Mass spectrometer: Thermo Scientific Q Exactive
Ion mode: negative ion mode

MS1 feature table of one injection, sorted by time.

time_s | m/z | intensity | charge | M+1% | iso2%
149 | 166.040 | 2.4e5 | - | - | -
149 | 261.149 | 2.1e5 | - | - | -
149 | 543.263 | 1.4e5 | - | - | -
150 | 257.176 | 5.1e5 | - | - | -
150 | 167.038 | 1.8e5 | - | - | -
150 | 434.006 | 1.4e5 | - | - | -
150 | 183.139 | 1.3e5 | - | - | -
150 | 255.197 | 1.3e5 | - | - | -
150 | 295.228 | 3.7e5 | 1 | 20 | -
150 | 335.152 | 3.6e5 | 2 | 42 | -
150 | 297.614 | 3.0e5 | - | - | -
151 | 407.187 | 1.7e5 | - | - | -
151 | 247.170 | 5.5e5 | 1 | 19 | -
152 | 314.079 | 4.2e5 | - | - | -
152 | 256.192 | 1.3e5 | - | - | -
152 | 402.020 | 2.8e5 | - | - | -
152 | 119.050 | 2.0e5 | - | - | -
152 | 274.099 | 1.4e5 | - | - | -
152 | 381.112 | 1.3e5 | - | - | -
152 | 219.175 | 2.9e5 | - | - | -
152 | 82.041 | 1.5e5 | - | - | -
152 | 329.086 | 1.2e5 | - | - | -
153 | 122.024 | 1.7e5 | - | - | -
153 | 253.087 | 1.5e5 | - | - | -
153 | 241.181 | 1.4e5 | - | - | -
153 | 221.154 | 3.5e5 | - | - | -
153 | 169.123 | 3.1e5 | - | - | -
153 | 165.894 | 2.2e5 | - | - | -
153 | 264.138 | 1.8e5 | - | - | -
153 | 542.242 | 1.6e5 | - | - | -
153 | 317.130 | 1.4e5 | - | - | -
153 | 271.228 | 9.1e5 | 1 | 18 | -
153 | 216.106 | 7.8e5 | 1 | 12 | -
153 | 163.896 | 2.5e5 | - | - | -
153 | 329.154 | 2.4e5 | 1 | 28 | -
153 | 263.130 | 2.0e5 | - | - | -
153 | 254.882 | 2.0e5 | - | - | -
153 | 178.051 | 1.9e5 | - | - | -
153 | 367.212 | 1.8e5 | - | - | -
153 | 252.884 | 1.5e5 | - | - | -
154 | 253.144 | 5.0e5 | - | - | -
154 | 417.232 | 3.3e5 | - | - | -
154 | 500.140 | 2.3e5 | 1 | 35 | -
154 | 343.149 | 1.6e5 | - | - | -
154 | 415.690 | 1.4e5 | - | - | -
154 | 335.223 | 1.3e5 | - | - | -
154 | 283.080 | 8.1e5 | 1 | 22 | -
154 | 315.075 | 3.3e5 | - | - | -
154 | 182.825 | 2.6e5 | - | - | -
154 | 88.004 | 2.1e5 | - | - | -
154 | 287.140 | 1.8e5 | - | - | -
154 | 208.007 | 1.4e5 | - | - | -
155 | 246.992 | 4.8e5 | - | - | -
155 | 269.118 | 1.7e5 | - | - | -
155 | 187.134 | 1.4e5 | - | - | -
155 | 120.057 | 1.3e5 | - | - | -
155 | 428.112 | 1.2e5 | - | - | -
155 | 179.038 | 7.9e5 | - | - | -
155 | 445.043 | 4.0e5 | 1 | 32 | 102
155 | 222.091 | 2.3e5 | - | - | -
155 | 180.827 | 1.5e5 | - | - | -
155 | 357.150 | 1.4e5 | - | - | -
155 | 211.134 | 8.4e5 | 1 | 17 | -
155 | 485.385 | 4.1e5 | 1 | 29 | -
155 | 91.022 | 2.8e5 | - | - | -
155 | 152.035 | 2.6e5 | - | - | -
155 | 405.207 | 2.0e5 | - | - | -
155 | 209.155 | 1.7e5 | - | - | -
155 | 389.051 | 8.9e5 | - | - | -
155 | 437.227 | 7.8e5 | 1 | 20 | 92
155 | 415.016 | 6.1e5 | 1 | 25 | -
155 | 413.018 | 5.4e5 | - | - | -
155 | 178.844 | 4.9e5 | - | - | -
155 | 301.166 | 3.9e5 | - | - | -
155 | 420.296 | 3.8e5 | - | - | -
155 | 494.258 | 2.9e5 | 1 | 38 | -
155 | 164.035 | 2.5e5 | - | - | -
155 | 403.191 | 2.4e5 | - | - | -
155 | 191.108 | 2.2e5 | - | - | -
155 | 401.291 | 2.2e5 | - | - | -
155 | 396.087 | 1.6e5 | - | - | -
155 | 371.065 | 1.5e5 | - | - | -
155 | 417.593 | 1.5e5 | - | - | -
155 | 447.311 | 1.4e5 | - | - | -
155 | 225.149 | 1.3e5 | - | - | -
156 | 403.306 | 8.4e5 | 1 | 21 | -
156 | 461.290 | 7.5e5 | 1 | 30 | -
156 | 180.842 | 4.1e5 | - | - | -
156 | 357.301 | 3.8e5 | 1 | 27 | -
156 | 390.546 | 2.9e5 | - | - | -
156 | 511.256 | 2.7e5 | - | - | -
156 | 393.279 | 2.6e5 | - | - | -
156 | 359.165 | 2.5e5 | - | - | -
156 | 335.189 | 2.2e5 | - | - | -
156 | 659.546 | 2.1e5 | - | - | -
156 | 228.160 | 2.0e5 | - | - | -
156 | 285.065 | 2.0e5 | - | - | -
156 | 121.031 | 1.9e5 | - | - | -
156 | 257.212 | 1.5e5 | - | - | -
156 | 189.140 | 1.5e5 | - | - | -
156 | 407.222 | 1.4e5 | - | - | -
156 | 501.416 | 1.4e5 | - | - | -
156 | 486.124 | 9.8e5 | 1 | 29 | -
156 | 376.279 | 8.5e5 | - | - | -
156 | 487.400 | 8.4e5 | 1 | 33 | -
156 | 554.315 | 7.4e5 | - | - | -
156 | 437.290 | 7.3e5 | 1 | 30 | -
156 | 510.289 | 5.5e5 | 1 | 30 | -
156 | 188.035 | 4.3e5 | - | - | -
156 | 289.102 | 4.1e5 | - | - | -
156 | 311.223 | 3.4e5 | - | - | -
156 | 414.295 | 3.3e5 | - | - | -
156 | 215.015 | 2.9e5 | - | - | -
156 | 217.144 | 2.5e5 | - | - | -
156 | 569.336 | 2.3e5 | - | - | -
156 | 374.263 | 2.2e5 | - | - | -
156 | 237.149 | 2.2e5 | - | - | -
156 | 483.368 | 2.0e5 | - | - | -
156 | 127.040 | 2.0e5 | - | - | -
156 | 154.994 | 2.0e5 | - | - | -
156 | 429.195 | 1.6e5 | - | - | -
156 | 185.082 | 1.5e5 | - | - | -
156 | 300.080 | 1.4e5 | - | - | -
156 | 344.157 | 1.4e5 | - | - | -
156 | 269.139 | 1.4e5 | - | - | -
156 | 361.188 | 7.1e5 | 1 | 21 | -
156 | 372.275 | 3.1e5 | - | - | -
156 | 467.244 | 2.7e5 | - | - | -
156 | 147.012 | 1.6e5 | - | - | -
156 | 417.045 | 1.4e5 | - | - | -
157 | 376.270 | 9.7e5 | - | - | -
157 | 510.252 | 8.9e5 | - | - | -
157 | 115.921 | 3.3e5 | - | - | -
157 | 390.051 | 3.3e5 | - | - | -
157 | 585.510 | 3.0e5 | - | - | -
157 | 185.118 | 1.9e5 | - | - | -
157 | 282.096 | 1.8e5 | - | - | -
157 | 243.053 | 1.7e5 | - | - | -
157 | 122.025 | 1.7e5 | - | - | -
157 | 463.307 | 1.5e5 | - | - | -
157 | 78.941 | 1.5e5 | - | - | -
157 | 417.053 | 1.3e5 | - | - | -
157 | 533.288 | 1.3e5 | - | - | -
157 | 161.108 | 9.7e5 | 1 | 15 | -
157 | 265.075 | 9.2e5 | - | - | -
157 | 531.272 | 8.5e5 | 1 | 40 | -
157 | 389.036 | 8.1e5 | - | - | -
157 | 161.009 | 5.3e5 | - | - | -
157 | 529.256 | 2.8e5 | - | - | -
157 | 259.075 | 2.3e5 | - | - | -
157 | 463.116 | 2.1e5 | - | - | -
157 | 166.051 | 2.1e5 | - | - | -
157 | 78.941 | 1.5e5 | - | - | -
157 | 229.144 | 1.5e5 | - | - | -
157 | 299.026 | 1.3e5 | - | - | -
157 | 373.259 | 8.8e5 | - | - | -
157 | 299.081 | 8.6e5 | - | - | -
157 | 240.064 | 8.1e5 | - | - | -
157 | 203.094 | 7.7e5 | - | - | -
157 | 117.019 | 7.1e5 | - | - | -
157 | 532.367 | 6.2e5 | 1 | 39 | -
157 | 349.167 | 2.8e5 | - | - | -
157 | 130.944 | 2.2e5 | - | - | -
157 | 461.118 | 2.2e5 | - | - | -
157 | 616.295 | 2.1e5 | - | - | -
157 | 227.165 | 1.6e5 | - | - | -
157 | 226.024 | 1.5e5 | - | - | -
158 | 381.192 | 9.9e5 | 1 | 21 | -
158 | 204.086 | 3.6e5 | - | - | -
158 | 78.896 | 1.3e5 | - | - | -
158 | 200.075 | 9.2e5 | - | - | -
158 | 509.289 | 5.1e5 | - | - | -
158 | 85.029 | 4.3e5 | - | - | -
158 | 144.111 | 3.6e5 | - | - | -
158 | 304.614 | 2.7e5 | - | - | -
158 | 387.275 | 1.7e5 | - | - | -
158 | 83.014 | 1.7e5 | - | - | -
158 | 239.129 | 1.5e5 | - | - | -
158 | 175.097 | 1.3e5 | - | - | -
158 | 127.004 | 1.3e5 | - | - | -
158 | 117.056 | 1.3e5 | - | - | -
158 | 217.012 | 1.3e5 | - | - | -
158 | 213.149 | 3.6e5 | - | - | -
158 | 173.118 | 2.7e5 | - | - | -
158 | 453.204 | 2.4e5 | - | - | -
158 | 159.103 | 2.1e5 | - | - | -
158 | 377.273 | 1.6e5 | - | - | -
158 | 555.318 | 1.6e5 | - | - | -
158 | 80.894 | 1.5e5 | - | - | -
158 | 349.669 | 1.4e5 | - | - | -
159 | 743.473 | 6.2e5 | 1 | 49 | -
159 | 397.186 | 3.8e5 | - | - | -
159 | 72.009 | 3.5e5 | - | - | -
159 | 451.205 | 2.7e5 | - | - | -
159 | 96.977 | 2.3e5 | - | - | -
159 | 156.005 | 1.6e5 | - | - | -
159 | 515.266 | 1.5e5 | - | - | -
159 | 393.301 | 1.3e5 | - | - | -
159 | 237.092 | 1.3e5 | - | - | -
159 | 479.110 | 1.3e5 | - | - | -
159 | 306.127 | 1.2e5 | - | - | -
159 | 291.200 | 1.2e5 | - | - | -
159 | 297.047 | 3.8e5 | - | - | -
159 | 187.097 | 1.6e5 | - | - | -
159 | 122.024 | 1.6e5 | - | - | -
159 | 336.661 | 1.5e5 | - | - | -
159 | 175.124 | 1.5e5 | - | - | -
159 | 241.144 | 1.2e5 | - | - | -
159 | 499.292 | 8.1e5 | - | - | -
159 | 459.203 | 6.8e5 | - | - | -
159 | 145.087 | 6.5e5 | - | - | -
159 | 371.281 | 4.4e5 | - | - | -
159 | 803.494 | 3.7e5 | 1 | 70 | -
159 | 107.050 | 3.1e5 | - | - | -
159 | 460.197 | 2.8e5 | - | - | -
159 | 434.276 | 2.6e5 | - | - | -
159 | 269.610 | 2.3e5 | - | - | -
159 | 473.539 | 2.2e5 | - | - | -
159 | 313.238 | 2.1e5 | - | - | -
159 | 186.103 | 2.0e5 | - | - | -
159 | 145.077 | 2.0e5 | - | - | -
159 | 347.244 | 1.9e5 | - | - | -
159 | 231.160 | 1.9e5 | - | - | -
159 | 483.273 | 1.8e5 | - | - | -
159 | 243.196 | 1.7e5 | - | - | -
159 | 267.072 | 1.6e5 | - | - | -
159 | 149.061 | 7.5e5 | - | - | -
159 | 321.174 | 7.1e5 | 1 | 15 | -
159 | 449.173 | 6.6e5 | 1 | 29 | 37
159 | 827.400 | 6.6e5 | - | - | -
159 | 472.888 | 3.5e5 | - | - | -
159 | 260.083 | 3.0e5 | - | - | -
159 | 199.134 | 2.7e5 | - | - | -
159 | 425.173 | 2.6e5 | - | - | -
159 | 351.218 | 2.5e5 | - | - | -
159 | 477.195 | 2.4e5 | - | - | -
159 | 888.424 | 2.2e5 | - | - | -
159 | 115.007 | 2.1e5 | - | - | -
159 | 156.998 | 1.7e5 | - | - | -
159 | 641.210 | 1.6e5 | - | - | -
159 | 219.103 | 1.6e5 | - | - | -
159 | 123.056 | 1.4e5 | - | - | -
159 | 621.401 | 1.3e5 | - | - | -
160 | 461.348 | 2.4e5 | - | - | -
160 | 475.196 | 1.7e5 | - | - | -
160 | 212.129 | 1.4e5 | - | - | -
160 | 375.202 | 1.3e5 | - | - | -
160 | 97.029 | 1.3e5 | - | - | -
160 | 208.044 | 4.7e5 | - | - | -
160 | 496.124 | 2.6e5 | - | - | -
160 | 118.918 | 1.3e5 | - | - | -
160 | 476.192 | 6.2e5 | - | - | -
160 | 151.040 | 4.1e5 | - | - | -
160 | 145.051 | 4.1e5 | - | - | -
160 | 887.421 | 3.7e5 | - | - | -
160 | 336.159 | 3.6e5 | - | - | -
160 | 473.550 | 3.0e5 | 1 | 31 | -
160 | 156.001 | 2.5e5 | - | - | -
160 | 305.120 | 1.7e5 | - | - | -
160 | 214.145 | 1.4e5 | - | - | -
160 | 180.034 | 1.3e5 | - | - | -
160 | 206.013 | 1.3e5 | - | - | -
161 | 313.119 | 9.7e5 | 1 | 21 | -
161 | 126.017 | 5.1e5 | - | - | -
161 | 133.066 | 4.0e5 | - | - | -
161 | 424.190 | 3.7e5 | - | - | -
161 | 305.096 | 2.8e5 | - | - | -
161 | 251.201 | 2.6e5 | - | - | -
161 | 422.680 | 2.1e5 | - | - | -
161 | 423.174 | 2.0e5 | - | - | -
161 | 453.222 | 1.8e5 | - | - | -
161 | 355.149 | 1.7e5 | - | - | -
161 | 337.167 | 1.7e5 | - | - | -
161 | 376.115 | 1.6e5 | - | - | -
161 | 373.045 | 1.5e5 | - | - | -
161 | 285.207 | 1.5e5 | - | - | -
161 | 125.036 | 1.4e5 | - | - | -
161 | 429.012 | 1.3e5 | - | - | -
161 | 434.320 | 6.3e5 | - | - | -
161 | 269.212 | 6.0e5 | 1 | 16 | -
161 | 667.190 | 5.1e5 | 1 | 39 | -
161 | 373.296 | 4.4e5 | - | - | -
161 | 828.404 | 4.2e5 | - | - | -
161 | 343.249 | 4.1e5 | 1 | 26 | -
161 | 267.090 | 4.0e5 | - | - | -
161 | 333.228 | 3.5e5 | - | - | -
161 | 165.056 | 2.4e5 | - | - | -
161 | 406.244 | 2.1e5 | - | - | -
161 | 436.292 | 1.8e5 | - | - | -
161 | 215.092 | 1.3e5 | - | - | -
161 | 132.045 | 1.3e5 | - | - | -
161 | 188.075 | 6.3e5 | - | - | -
161 | 262.620 | 2.8e5 | 2 | 39 | -
161 | 455.220 | 2.2e5 | - | - | -
161 | 264.008 | 2.2e5 | - | - | -
161 | 178.014 | 1.8e5 | - | - | -
161 | 120.017 | 1.4e5 | - | - | -
162 | 135.045 | 8.8e5 | 1 | 14 | -
162 | 309.101 | 1.4e5 | - | - | -
162 | 509.123 | 4.7e5 | - | - | -
162 | 217.042 | 3.7e5 | - | - | -
162 | 131.071 | 2.6e5 | - | - | -
162 | 144.975 | 1.7e5 | - | - | -
162 | 423.688 | 6.7e5 | 1 | 17 | -
162 | 76.970 | 4.0e5 | - | - | -
162 | 162.056 | 3.9e5 | - | - | -
162 | 594.241 | 2.6e5 | 1 | 35 | -
162 | 465.104 | 2.5e5 | - | - | -
162 | 448.174 | 2.1e5 | - | - | -
162 | 122.025 | 1.5e5 | - | - | -
163 | 467.103 | 2.5e5 | - | - | -
163 | 102.028 | 2.5e5 | - | - | -
163 | 436.141 | 2.0e5 | - | - | -
163 | 848.382 | 1.9e5 | - | - | -
163 | 265.138 | 8.4e5 | 2 | 17 | -
163 | 201.113 | 3.0e5 | - | - | -
163 | 385.178 | 2.8e5 | - | - | -
163 | 329.097 | 1.7e5 | - | - | -
163 | 355.167 | 1.5e5 | - | - | -
163 | 299.120 | 1.4e5 | - | - | -
163 | 163.896 | 1.2e5 | - | - | -
163 | 95.980 | 3.2e5 | - | - | -
163 | 127.076 | 2.8e5 | - | - | -
163 | 297.614 | 1.7e5 | - | - | -
164 | 359.207 | 1.8e5 | - | - | -
164 | 188.905 | 1.3e5 | - | - | -
164 | 375.239 | 1.2e5 | - | - | -
164 | 93.035 | 5.1e5 | - | - | -
164 | 329.190 | 3.5e5 | 1 | 20 | -
164 | 455.316 | 1.2e5 | - | - | -
165 | 137.024 | 4.3e5 | - | - | -
165 | 231.992 | 3.6e5 | - | - | -
165 | 136.040 | 2.4e5 | - | - | -
165 | 198.113 | 1.7e5 | - | - | -
165 | 226.061 | 1.6e5 | - | - | -
165 | 149.009 | 1.6e5 | - | - | -
165 | 124.973 | 1.4e5 | - | - | -
165 | 154.014 | 1.9e5 | - | - | -
165 | 385.093 | 1.5e5 | - | - | -
166 | 491.359 | 2.2e5 | 1 | 33 | -
166 | 307.158 | 9.3e5 | - | - | -
166 | 237.077 | 8.7e5 | 1 | 14 | -
166 | 405.286 | 5.1e5 | - | - | -
166 | 506.219 | 3.2e5 | 1 | 29 | -
166 | 166.040 | 2.1e5 | - | - | -
166 | 175.025 | 2.0e5 | - | - | -
166 | 260.034 | 1.2e5 | - | - | -
166 | 108.022 | 2.1e5 | - | - | -
166 | 388.065 | 1.6e5 | - | - | -
167 | 308.162 | 1.7e5 | - | - | -
167 | 113.024 | 1.5e5 | - | - | -
167 | 488.247 | 4.1e5 | - | - | -
167 | 84.009 | 2.1e5 | - | - | -
167 | 363.147 | 1.7e5 | - | - | -
167 | 461.312 | 1.3e5 | - | - | -
167 | 403.306 | 7.6e5 | 1 | 26 | -
167 | 421.259 | 4.0e5 | 1 | 31 | -
167 | 215.165 | 1.7e5 | - | - | -
168 | 109.041 | 3.7e5 | - | - | -
168 | 174.059 | 3.5e5 | - | - | -
168 | 448.216 | 1.8e5 | - | - | -
168 | 82.041 | 1.8e5 | - | - | -
168 | 118.041 | 1.7e5 | - | - | -
168 | 534.250 | 1.6e5 | - | - | -
168 | 264.625 | 3.8e5 | 2 | 43 | -
168 | 86.025 | 3.3e5 | - | - | -
168 | 96.045 | 3.0e5 | - | - | -
168 | 478.189 | 2.7e5 | - | - | -
168 | 478.227 | 2.7e5 | - | - | -
168 | 490.264 | 2.2e5 | - | - | -
168 | 345.192 | 1.9e5 | - | - | -
168 | 96.009 | 1.6e5 | - | - | -
168 | 577.374 | 1.5e5 | - | - | -
168 | 489.251 | 1.5e5 | - | - | -
168 | 579.390 | 1.3e5 | - | - | -
168 | 83.025 | 9.9e5 | - | - | -
168 | 81.046 | 3.3e5 | - | - | -
168 | 91.030 | 2.3e5 | - | - | -
168 | 82.030 | 2.0e5 | - | - | -
168 | 264.073 | 1.6e5 | - | - | -
168 | 97.041 | 1.2e5 | - | - | -
169 | 113.061 | 2.7e5 | - | - | -
169 | 313.238 | 2.4e5 | - | - | -
169 | 132.057 | 2.3e5 | - | - | -
169 | 107.044 | 1.5e5 | - | - | -
169 | 146.025 | 6.6e5 | - | - | -
169 | 513.901 | 2.4e5 | - | - | -
169 | 446.202 | 2.2e5 | 1 | 40 | -
169 | 536.266 | 2.1e5 | - | - | -
169 | 464.248 | 1.9e5 | - | - | -
169 | 333.207 | 1.5e5 | - | - | -
169 | 295.076 | 1.4e5 | - | - | -
169 | 267.114 | 1.3e5 | - | - | -
169 | 460.216 | 1.2e5 | - | - | -
169 | 187.134 | 6.0e5 | 1 | 14 | -
169 | 514.668 | 2.1e5 | - | - | -
169 | 183.102 | 2.0e5 | - | - | -
170 | 514.658 | 3.4e5 | 1 | 27 | -
170 | 461.182 | 1.7e5 | - | - | -
170 | 462.232 | 1.5e5 | - | - | -
